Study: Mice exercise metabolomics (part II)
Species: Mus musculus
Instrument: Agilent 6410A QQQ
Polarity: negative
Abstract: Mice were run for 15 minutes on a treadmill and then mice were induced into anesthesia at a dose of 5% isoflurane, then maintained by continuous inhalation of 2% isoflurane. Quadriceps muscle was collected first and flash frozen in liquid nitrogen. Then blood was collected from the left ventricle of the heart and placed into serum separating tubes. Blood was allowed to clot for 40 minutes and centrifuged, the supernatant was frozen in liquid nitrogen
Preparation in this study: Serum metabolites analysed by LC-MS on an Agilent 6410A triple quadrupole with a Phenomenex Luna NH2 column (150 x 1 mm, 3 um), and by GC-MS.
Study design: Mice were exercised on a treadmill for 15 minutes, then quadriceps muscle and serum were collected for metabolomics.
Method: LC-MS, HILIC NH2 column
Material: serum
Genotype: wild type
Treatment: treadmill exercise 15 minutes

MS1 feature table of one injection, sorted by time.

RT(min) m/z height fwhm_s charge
26.95 444.979 1.3e3 7 -
26.95 199.177 1.3e3 9 -
26.95 444.252 1.2e3 9 -
26.95 430.982 1.1e3 11 -
26.96 433.298 2.7e3 16 -
26.96 635.361 1.4e3 52 1
26.96 430.978 1.1e3 15 -
26.96 470.262 1.0e3 57 -
26.96 544.970 1.0e3 8 -
26.96 390.259 9.2e2 34 -
26.96 416.274 8.9e2 30 -
26.96 460.245 8.5e2 18 -
26.96 259.825 8.3e2 24 -
26.98 119.032 2.2e3 16 -
26.98 155.955 1.6e3 15 -
26.98 515.291 1.2e3 23 -
26.98 221.850 1.2e3 39 -
26.98 380.985 1.1e3 13 -
26.98 116.969 9.9e2 18 -
27.00 209.943 2.6e3 8 -
27.00 594.968 1.1e3 9 -
27.00 274.062 9.8e2 8 -
27.00 444.245 9.2e2 30 -
27.01 235.189 2.8e3 36 -
27.01 219.853 1.6e3 44 -
27.01 193.064 1.3e3 16 -
27.01 257.934 1.3e3 6 -
27.01 644.966 1.1e3 12 -
27.01 505.285 9.9e2 24 -
27.01 263.063 9.9e2 17 -
27.01 241.225 8.9e2 6 -
27.01 186.983 8.5e2 9 -
27.01 663.358 8.2e2 59 -
27.01 115.085 8.2e2 10 -
27.03 433.302 2.2e3 44 -
27.03 261.062 2.0e3 29 -
27.03 256.244 1.6e3 27 -
27.03 271.168 1.4e3 5 -
27.03 280.991 1.1e3 8 -
27.03 289.918 9.3e2 19 -
27.03 447.280 9.0e2 37 -
27.05 581.374 1.0e3 26 -
27.06 463.282 1.0e3 25 -
27.06 434.299 8.3e2 8 -
27.08 336.905 2.5e3 23 -
27.08 173.964 2.0e3 14 -
27.08 249.982 9.3e2 18 -
27.08 306.078 8.6e2 7 -
27.08 463.276 8.4e2 19 -
27.10 965.517 2.0e3 11 1
27.10 482.258 1.3e3 15 2
27.10 212.936 1.1e3 25 -
27.10 293.186 8.5e2 28 -
27.10 341.040 8.4e2 24 -
27.11 283.270 3.4e3 129 -
27.11 501.271 1.3e3 19 -
27.16 208.079 2.0e3 46 -
27.16 259.927 9.5e2 13 -
27.16 290.916 9.3e2 8 -
27.18 261.065 2.3e3 11 -
27.18 155.952 1.0e3 29 -
27.20 515.286 1.0e3 40 -
27.20 326.033 8.3e2 7 -
27.21 345.095 1.1e3 30 -
27.21 177.048 1.1e3 30 -
27.21 842.549 8.7e2 8 -
27.23 209.941 2.2e3 57 -
27.23 285.104 1.7e3 27 -
27.23 289.914 1.1e3 6 -
27.23 866.562 1.0e3 14 1
27.25 233.930 3.0e3 53 -
27.25 325.025 2.1e3 73 1
27.25 193.062 1.4e3 10 -
27.26 134.902 1.5e3 32 -
27.26 257.931 1.3e3 16 -
27.26 274.061 1.1e3 9 -
27.26 192.078 9.1e2 11 -
27.26 840.543 9.1e2 16 -
27.28 157.129 2.1e3 57 -
27.28 261.061 2.1e3 22 -
27.28 199.175 1.3e3 24 -
27.30 196.911 1.5e3 57 -
27.30 293.180 8.2e2 16 -
27.33 258.928 3.8e3 17 1
27.33 173.967 1.5e3 8 -
27.33 311.916 8.7e2 18 -
27.35 214.922 1.3e3 27 -
27.35 274.057 1.2e3 17 -
27.36 339.040 1.5e3 93 -
27.36 257.931 1.1e3 43 -
27.40 235.186 1.9e3 87 -
27.40 366.891 1.2e3 21 -
27.40 211.938 1.1e3 22 -
27.40 806.989 8.5e2 36 -
27.41 330.977 9.6e2 9 -
27.43 310.906 2.0e3 6 -
27.43 885.551 1.4e3 27 1
27.45 255.825 1.6e3 6 -
27.45 256.241 1.3e3 47 -
27.45 174.065 1.1e3 27 -
27.45 195.039 9.6e2 10 -
27.46 258.924 3.1e3 7 -
27.46 364.893 2.2e3 61 -
27.46 174.959 1.9e3 12 -
27.46 263.059 1.1e3 20 -
27.46 253.019 9.8e2 17 -
27.46 345.093 8.7e2 8 -
27.48 501.270 9.3e2 32 -
27.50 312.910 2.1e3 34 -
27.51 249.042 3.6e3 46 -
27.51 330.928 1.5e3 14 -
27.53 271.165 1.4e3 10 -
27.53 345.099 1.0e3 9 -
27.53 212.939 9.1e2 17 -
27.55 157.132 2.1e3 12 -
27.55 330.984 8.7e2 11 -
27.56 336.903 2.3e3 81 -
27.58 292.898 2.1e3 20 -
27.58 336.907 2.1e3 12 -
27.58 297.832 1.2e3 11 -
27.58 115.084 1.1e3 14 -
27.58 327.028 8.5e2 11 -
27.60 197.817 1.2e3 12 -
27.60 160.847 8.9e2 26 -
27.61 271.162 1.0e3 20 -
27.61 840.537 9.1e2 48 -
27.63 176.053 1.9e3 13 -
27.63 235.190 1.7e3 11 -
27.63 310.910 1.6e3 13 -
27.63 196.913 1.2e3 14 -
27.65 330.977 9.4e2 22 -
27.68 312.916 2.5e3 14 -
27.68 174.962 1.5e3 38 -
27.68 274.060 1.1e3 15 -
27.68 268.908 8.8e2 8 -
27.70 196.908 1.2e3 42 -
27.70 297.826 1.1e3 21 -
27.70 290.912 1.1e3 6 -
27.70 275.109 8.7e2 33 -
27.70 327.019 8.5e2 20 -
27.71 234.927 2.8e3 53 -
27.71 461.277 8.2e2 18 -
27.73 287.915 2.1e3 67 -
27.73 174.958 1.6e3 19 -
27.75 119.033 2.5e3 55 -
27.75 790.541 1.4e3 33 1
27.75 199.176 1.0e3 20 -
27.75 366.889 1.0e3 19 -
27.75 335.912 8.4e2 20 -
27.76 134.899 1.8e3 41 -
27.76 227.205 1.6e3 30 -
27.76 255.826 1.5e3 11 -
27.76 257.823 1.3e3 11 -
27.76 366.897 1.1e3 10 -
27.78 177.046 1.1e3 41 -
27.78 124.012 8.6e2 33 -
27.80 345.094 1.2e3 24 -
27.81 255.828 1.3e3 14 -
27.83 214.920 1.1e3 4 -
27.85 157.127 2.4e3 24 -
27.85 209.938 2.2e3 14 -
27.85 274.055 1.2e3 40 -
27.86 193.060 1.4e3 32 -
27.86 174.063 9.4e2 8 -
27.86 250.983 9.1e2 29 -
27.86 121.034 8.8e2 29 -
27.90 209.070 1.1e3 19 -
27.90 211.935 8.8e2 14 -
27.91 230.991 8.4e2 29 -
27.93 261.061 2.4e3 34 -
27.93 173.963 1.6e3 54 -
27.93 214.920 1.1e3 5 -
27.93 280.989 9.8e2 5 -
27.93 250.988 9.8e2 8 -
27.95 194.909 2.8e3 8 -
27.95 417.077 1.1e3 23 -
27.95 219.850 1.1e3 35 -
27.95 299.825 8.3e2 32 -
27.96 197.813 1.3e3 23 -
27.98 157.130 2.4e3 6 -
27.98 312.913 2.2e3 24 1
27.98 171.143 2.0e3 38 -
28.00 115.082 1.2e3 47 -
28.00 289.912 9.1e2 14 -
28.03 366.894 9.3e2 31 -
28.05 292.896 1.7e3 27 -
28.06 143.113 1.4e3 77 -
28.06 199.809 8.3e2 45 -
28.08 174.062 9.2e2 29 -
28.08 329.097 8.3e2 18 -
28.10 233.930 2.4e3 6 -
28.10 209.073 9.8e2 19 -
28.11 171.143 1.7e3 16 -
28.11 257.823 1.1e3 8 -
28.11 196.912 1.0e3 10 -
28.11 271.160 8.4e2 11 -
28.13 249.040 3.2e3 11 1
28.13 314.911 9.8e2 16 -
28.13 199.172 8.5e2 11 -
28.13 129.095 8.2e2 12 -
28.15 310.906 1.3e3 33 -
28.16 209.940 1.9e3 12 -
28.16 263.059 1.3e3 76 -
28.18 285.104 2.2e3 52 -
28.18 327.022 9.1e2 10 -
28.20 233.932 2.5e3 11 -
28.20 256.244 1.0e3 16 -
28.21 285.108 2.6e3 15 -
28.21 195.038 8.9e2 30 -
28.23 173.962 1.3e3 39 -
28.23 196.908 1.1e3 25 -
28.23 177.044 1.1e3 11 -
28.23 214.918 9.9e2 8 -
28.25 256.241 1.4e3 11 -
28.25 339.043 1.4e3 9 -
28.26 157.130 2.6e3 13 -
28.26 227.210 1.6e3 6 -
28.28 193.059 1.5e3 29 -
28.28 806.989 9.1e2 26 -
28.30 724.489 9.0e2 30 2
28.30 289.916 8.2e2 15 -
28.33 208.075 1.9e3 58 -
28.33 197.811 1.3e3 23 -
28.33 209.069 9.7e2 14 -
28.35 364.896 1.6e3 20 -
28.40 255.826 1.2e3 43 -
28.40 487.290 9.3e2 15 -
28.41 339.038 1.3e3 9 -
28.43 233.928 2.3e3 22 -
28.43 487.283 1.1e3 14 -
28.43 289.916 9.1e2 11 -
28.45 258.926 3.4e3 93 -
28.45 292.896 1.6e3 72 -
28.46 274.055 1.3e3 15 -
28.48 195.815 1.3e3 62 -
28.50 272.888 1.7e3 29 -
28.50 227.205 1.6e3 9 -
28.50 115.080 9.9e2 15 -
28.50 129.097 9.2e2 42 -
28.50 327.021 8.5e2 6 -
28.51 265.152 2.4e3 22 -
28.51 171.143 1.6e3 9 -
28.51 364.895 1.6e3 71 -
28.51 209.938 1.4e3 16 -
28.51 314.910 1.0e3 76 -
28.56 195.042 8.3e2 10 -
28.58 121.034 8.8e2 17 -
28.60 194.911 3.2e3 182 -
28.60 234.928 2.3e3 82 -
28.60 339.041 1.1e3 26 -
28.63 211.936 9.1e2 21 -
28.65 233.930 2.1e3 27 -
28.65 59.018 9.3e2 75 -
28.66 134.899 1.7e3 23 -
28.66 197.813 1.5e3 10 -
28.66 271.162 9.1e2 5 -
28.68 214.920 1.0e3 39 -
28.68 366.890 8.9e2 67 -
28.70 249.042 3.2e3 5 -
28.70 193.058 2.0e3 73 -
28.71 227.204 1.4e3 19 -
28.71 209.072 1.0e3 34 -
28.73 256.243 1.4e3 62 -
28.73 199.810 8.7e2 23 -
28.75 272.888 1.9e3 27 -
28.76 1040.037 1.1e3 151 1
28.78 193.058 1.8e3 12 -
28.78 725.998 1.4e3 63 -
28.78 327.022 8.2e2 16 -
28.80 310.908 1.2e3 9 -
28.81 724.487 1.1e3 47 -
28.81 250.984 1.0e3 12 -
28.81 311.913 8.8e2 26 -
28.86 209.939 1.6e3 29 -
28.86 177.048 1.1e3 13 -
28.86 726.497 1.0e3 15 -
28.88 255.826 1.1e3 26 -
28.90 208.077 2.0e3 24 -
28.90 196.907 1.0e3 9 -
28.90 199.811 9.7e2 12 -
28.91 176.050 2.5e3 25 -
28.91 197.812 1.4e3 13 -
28.91 257.822 9.7e2 30 -
28.91 326.029 8.9e2 13 -
28.93 173.961 1.2e3 18 -
28.95 265.152 2.8e3 37 -
28.95 199.175 1.4e3 62 -
28.96 364.891 1.4e3 22 -
28.98 134.902 1.8e3 13 -
29.00 330.926 1.5e3 17 -
29.00 248.050 1.4e3 69 -
29.00 310.904 1.1e3 21 -
29.00 712.487 9.6e2 58 2
29.01 725.495 1.6e3 170 -
29.08 271.163 1.0e3 37 -
29.10 233.927 1.9e3 35 -
29.10 214.916 1.2e3 21 -
29.10 280.991 1.1e3 38 -
29.11 208.075 1.9e3 37 -
29.11 174.064 8.3e2 13 -
29.13 330.922 1.5e3 8 -
29.13 230.990 9.1e2 43 -
29.13 250.041 8.3e2 12 -
29.16 157.130 2.4e3 13 -
29.18 258.924 2.8e3 14 -
29.18 312.911 2.0e3 51 -
29.18 227.204 1.7e3 20 -
29.18 195.812 1.2e3 7 -
29.20 287.913 1.0e3 11 -
29.20 284.271 8.2e2 37 -
29.21 227.208 1.7e3 22 -
29.21 136.896 8.7e2 69 -
29.23 261.060 2.7e3 80 -
29.23 285.103 2.5e3 18 -
29.23 1040.045 9.6e2 6 1
29.25 234.930 1.7e3 16 -
29.25 136.942 1.3e3 62 -
29.25 280.994 1.0e3 12 -
29.25 330.977 8.5e2 7 -
29.26 312.914 1.8e3 13 -
29.26 339.037 1.7e3 70 -
29.26 272.886 1.6e3 9 -
29.26 174.960 1.1e3 29 -
29.26 257.821 8.5e2 15 -
29.28 134.898 1.9e3 67 -
29.28 330.926 1.3e3 21 -
29.28 195.817 1.2e3 21 -
29.30 265.152 2.9e3 49 -
29.31 288.915 3.7e3 22 -
29.31 261.063 2.7e3 9 -
29.31 250.983 8.3e2 31 -
29.33 197.811 1.7e3 28 -
29.33 235.187 1.3e3 22 -
29.33 177.045 1.2e3 30 -
29.33 196.909 8.4e2 16 -
29.35 724.989 1.0e3 97 -
29.38 272.891 1.7e3 9 -
29.38 136.941 1.6e3 74 -
29.38 327.023 8.5e2 5 -
29.40 209.069 1.0e3 19 -
29.41 209.939 1.5e3 26 -
29.41 725.997 1.4e3 89 -
29.41 274.058 1.0e3 17 -
29.41 345.092 9.9e2 61 -
29.41 230.994 9.4e2 7 -
29.41 241.220 8.5e2 9 -
29.43 258.924 2.6e3 31 -
29.43 143.114 1.3e3 10 -
29.45 134.896 2.1e3 9 -
29.45 173.961 1.1e3 44 -
29.46 124.011 1.1e3 37 -
29.46 271.090 8.2e2 8 -
29.48 263.061 1.1e3 5 -
29.48 280.991 9.5e2 12 -
29.48 712.492 9.4e2 9 2
29.50 256.239 1.3e3 20 -
29.50 174.958 1.2e3 36 -
29.51 724.486 1.1e3 51 -
29.53 330.978 1.0e3 18 -
29.55 283.268 3.3e3 57 -
29.55 209.936 1.3e3 30 -
29.58 157.127 2.8e3 121 -
29.58 171.143 1.7e3 76 -
29.58 272.887 1.6e3 68 -
29.58 257.929 8.3e2 29 -
29.60 288.913 4.0e3 71 -
29.60 194.907 2.7e3 8 -
29.60 287.914 1.2e3 22 -
29.61 199.811 8.3e2 13 -
29.63 285.105 2.7e3 27 -
29.63 256.239 1.3e3 21 -
29.65 176.047 2.3e3 8 -
29.65 227.205 1.8e3 31 -
29.65 199.171 1.2e3 16 -
29.65 177.042 9.2e2 8 -
29.65 494.973 8.6e2 105 -
29.66 806.990 1.1e3 33 -
29.66 1031.979 8.5e2 9 -
29.68 115.080 1.5e3 77 -
29.70 199.176 1.3e3 18 -
29.70 726.502 1.2e3 80 2
29.71 235.183 1.6e3 23 -
29.73 312.911 2.0e3 36 -
29.75 176.049 3.0e3 60 -
29.75 274.056 1.2e3 34 -
29.75 124.012 9.0e2 18 -
29.76 261.061 2.7e3 11 -
29.76 209.071 1.1e3 19 -
29.76 230.988 9.4e2 14 -
29.80 174.961 1.3e3 10 -
29.81 195.814 1.5e3 36 -
29.81 177.047 1.3e3 26 -
29.85 312.913 1.7e3 19 -
29.86 287.913 1.4e3 7 -
29.86 59.017 1.3e3 38 -
29.88 327.019 1.0e3 26 -
29.91 248.051 1.4e3 7 -
29.91 292.900 8.7e2 9 -
29.93 261.063 2.7e3 7 -
29.93 417.077 1.4e3 111 1
